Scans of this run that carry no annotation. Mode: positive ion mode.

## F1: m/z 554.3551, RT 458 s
Product m/z: 117.061 117.095 131.074 331.170 389.217 389.253 447.251 487.323 505.324 518.858 525.356 525.854 551.355 554.357
I(rel): 2 3 1 1 1 2 1 1 1 1 4 3 1 100

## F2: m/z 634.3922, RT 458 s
Product m/z: 81.038 103.044 103.080 117.095 131.075 598.384 598.882 599.388 631.410 632.394 634.394
I(rel): 2 3 3 2 22 23 16 11 4 3 100

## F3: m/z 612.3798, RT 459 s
Product m/z: 87.050 103.084 117.094 131.075 576.293 576.367 576.869 577.378 583.374 583.883 609.367 612.380
I(rel): 3 3 2 19 2 17 20 10 4 3 2 100

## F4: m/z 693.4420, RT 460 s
Product m/z: 103.079 117.097 131.075 157.109 175.137 186.126 233.178 291.224 389.258 429.283 435.221 609.347 664.437 664.933 667.381 690.441 691.465 693.442
I(rel): 1 8 3 2 4 1 3 1 2 1 1 2 1 2 1 2 2 100

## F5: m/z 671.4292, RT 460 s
Product m/z: 87.050 103.044 117.097 131.076 157.125 175.136 186.130 207.128 233.179 275.114 331.212 565.325 623.361 635.420 636.417 642.431 669.449 671.430
I(rel): 1 2 5 3 1 4 2 1 2 1 1 1 1 2 1 2 1 100

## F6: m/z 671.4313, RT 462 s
Product m/z: 87.051 99.086 115.081 117.095 131.075 157.109 158.078 175.139 233.180 255.162 313.203 333.158 348.291 389.249 391.192 449.239 642.433 671.429
I(rel): 2 1 1 4 1 2 1 3 2 1 1 1 5 1 1 2 2 100

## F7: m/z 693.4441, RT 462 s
Product m/z: 99.086 103.044 117.096 131.077 157.128 175.136 180.094 233.178 313.198 435.232 447.299 493.257 551.309 609.346 664.443 664.939 667.394 693.442
I(rel): 1 2 5 1 2 4 1 1 2 1 1 1 2 2 3 2 2 100

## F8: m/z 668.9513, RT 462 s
Product m/z: 87.051 103.044 117.096 131.074 133.090 157.127 158.076 175.138 233.180 348.289 389.250 391.199 507.278 623.363 642.426 642.932 643.432 665.446
I(rel): 20 21 100 19 18 19 19 84 34 30 19 33 37 28 19 25 20 37

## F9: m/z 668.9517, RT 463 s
Product m/z: 87.050 99.085 103.044 117.097 131.077 157.128 175.138 186.129 233.179 255.161 333.157 389.254 449.235 565.315 623.362 642.930 665.447 665.946
I(rel): 34 32 32 100 23 27 85 28 39 24 27 37 36 35 40 29 37 33

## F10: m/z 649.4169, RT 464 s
Product m/z: 103.044 117.096 131.079 157.108 157.128 175.138 233.177 255.165 313.199 347.172 389.248 405.211 447.292 463.252 521.303 613.405 620.906 649.416
I(rel): 2 5 2 2 2 4 2 1 1 2 2 1 1 2 2 1 2 100

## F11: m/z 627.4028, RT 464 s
Product m/z: 103.045 115.080 117.097 131.074 137.113 175.137 233.179 314.206 361.179 389.246 419.228 447.290 477.271 535.315 591.393 593.346 598.401 627.403
I(rel): 1 1 5 2 1 2 1 1 1 1 2 1 1 1 1 2 2 100

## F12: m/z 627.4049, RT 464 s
Product m/z: 108.092 115.079 117.096 157.111 157.129 175.138 233.180 255.160 331.212 361.188 419.227 477.268 535.313 536.314 593.350 598.396 598.905 627.402
I(rel): 2 1 3 1 1 3 2 1 1 3 2 2 1 1 2 2 2 100

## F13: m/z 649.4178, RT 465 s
Product m/z: 99.085 103.046 117.096 175.137 233.178 389.254 463.259 471.384 472.388 521.295 579.333 620.417 620.919 621.405 637.382 646.402 647.424 649.416
I(rel): 2 2 6 6 2 2 1 2 2 2 2 2 2 1 1 2 2 100

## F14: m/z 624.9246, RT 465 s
Product m/z: 103.046 108.091 117.097 131.075 137.111 147.069 175.135 186.132 361.186 389.252 419.229 477.278 593.350 598.904 621.426 621.911 622.028 623.033
I(rel): 13 16 26 17 14 11 21 10 12 14 19 11 12 10 26 13 100 16

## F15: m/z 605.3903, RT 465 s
Product m/z: 115.078 117.098 165.095 175.138 233.175 313.198 433.241 491.278 547.363 549.316 569.388 576.387 576.881 577.380 602.041 602.377 603.416 605.390
I(rel): 1 3 6 4 1 2 2 1 1 2 1 2 2 1 1 1 1 100

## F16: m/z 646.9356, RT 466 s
Product m/z: 99.085 117.098 131.075 157.123 175.138 233.179 331.229 335.258 336.268 347.168 405.219 471.384 620.416 620.914 637.375 643.423 643.935 645.379
I(rel): 25 50 33 39 68 24 70 100 31 25 31 67 29 38 22 57 48 27

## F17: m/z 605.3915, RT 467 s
Product m/z: 103.044 117.097 157.124 165.096 175.136 317.161 375.204 389.257 433.247 471.349 491.281 547.697 549.310 576.385 603.407 605.390
I(rel): 2 3 2 3 2 2 2 1 1 1 2 1 1 2 2 100

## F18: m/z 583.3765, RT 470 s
Product m/z: 81.036 117.060 117.095 157.127 175.137 255.160 331.183 389.220 389.262 447.260 505.293 506.297 528.354 554.377 554.881 555.379 563.348 583.378
I(rel): 1 1 3 1 2 1 1 3 2 1 2 1 1 4 3 1 1 100

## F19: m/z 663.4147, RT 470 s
Product m/z: 99.086 103.081 117.097 131.074 197.083 335.259 449.234 627.402 627.902 628.403 628.924 660.409 660.453 661.350 661.408 661.468 663.415
I(rel): 3 5 3 12 5 5 4 20 15 5 5 4 4 4 6 5 100

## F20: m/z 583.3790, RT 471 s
Product m/z: 117.096 131.077 157.127 175.097 175.135 233.179 313.167 371.248 389.223 447.262 505.300 526.014 546.388 554.378 554.885 555.380 563.344 583.378
I(rel): 4 2 1 1 2 1 1 1 2 3 2 2 1 5 1 2 2 100

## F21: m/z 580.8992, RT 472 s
Product m/z: 99.085 117.097 131.075 157.109 157.129 158.130 175.137 331.183 389.215 505.303 554.377 554.869 563.341 579.335
I(rel): 30 30 28 22 29 22 57 23 52 22 100 57 52 33

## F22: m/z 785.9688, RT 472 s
Product m/z: 117.097 175.137 366.122 424.165 482.206 540.250 598.288 699.485 699.988 774.976 775.481 775.984 776.475 782.518 782.958 783.464 783.961 785.968
I(rel): 9 7 7 10 14 10 5 14 9 52 40 24 6 8 12 14 11 100

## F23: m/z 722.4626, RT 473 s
Product m/z: 87.050 103.045 108.093 115.082 117.096 175.138 215.148 233.182 313.205 319.140 377.179 389.252 493.263 551.302 667.382 693.458 720.439 722.464
I(rel): 1 1 1 1 6 6 1 3 1 1 2 2 1 1 2 1 1 100

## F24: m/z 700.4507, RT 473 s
Product m/z: 99.085 103.044 108.091 117.096 131.076 157.125 158.077 175.136 186.130 233.181 291.224 333.158 507.285 563.369 623.365 671.445 671.947 700.451
I(rel): 2 1 2 5 2 1 1 4 1 2 1 1 1 2 2 1 2 100

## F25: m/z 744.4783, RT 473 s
Product m/z: 103.042 117.095 157.109 175.137 186.128 215.151 233.181 313.202 363.163 389.254 421.215 479.247 505.337 711.428 715.486 741.946 742.442 744.477
I(rel): 2 5 4 4 3 2 3 3 2 2 2 3 2 3 2 2 2 100

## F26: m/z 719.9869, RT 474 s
Product m/z: 87.050 117.097 157.109 157.129 175.137 233.180 244.169 306.281 319.140 377.185 389.254 435.222 493.265 551.310 667.387 693.465 693.967 716.469
I(rel): 37 100 34 39 80 50 27 33 29 24 36 30 22 26 23 29 22 30

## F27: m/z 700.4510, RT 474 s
Product m/z: 87.050 103.046 117.097 157.107 157.129 175.138 186.129 233.178 313.201 331.205 389.252 391.198 507.280 623.359 671.446 671.939 681.405 700.451
I(rel): 1 1 6 2 2 6 2 3 1 1 2 2 2 1 3 2 1 100

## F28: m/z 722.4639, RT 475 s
Product m/z: 103.045 115.079 117.097 157.110 175.138 180.091 186.129 233.179 255.162 331.206 389.254 447.296 493.262 551.308 609.345 667.398 693.452 722.462
I(rel): 2 1 7 2 4 2 2 2 2 2 2 1 2 2 4 2 2 100

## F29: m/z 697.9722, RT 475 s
Product m/z: 99.084 103.045 108.091 115.080 117.096 157.107 158.080 175.137 233.178 313.202 333.156 389.254 565.322 623.349 671.447 671.934 681.397 694.466
I(rel): 24 34 21 22 100 19 19 70 36 18 16 21 29 18 25 16 23 28

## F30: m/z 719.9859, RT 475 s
Product m/z: 99.085 103.045 117.096 133.092 157.108 175.138 180.092 186.131 233.176 306.284 319.134 377.178 551.305 610.353 667.391 693.960 716.484 716.979
I(rel): 26 32 67 22 57 69 29 30 38 100 22 29 24 30 31 25 83 29

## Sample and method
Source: Mus musculus
MS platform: impact
Sample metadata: infection phase: post; extract: 50% methanol; treatment: Trypanosoma cruzi infection (CL+Luc); health: Chagas disease (infected); method: LC-MS C18 positive ESI, maXis Impact; time: day 21 post-infection; latitude and longitude as deposited: 32.84 N, 117.26 W; material: feces
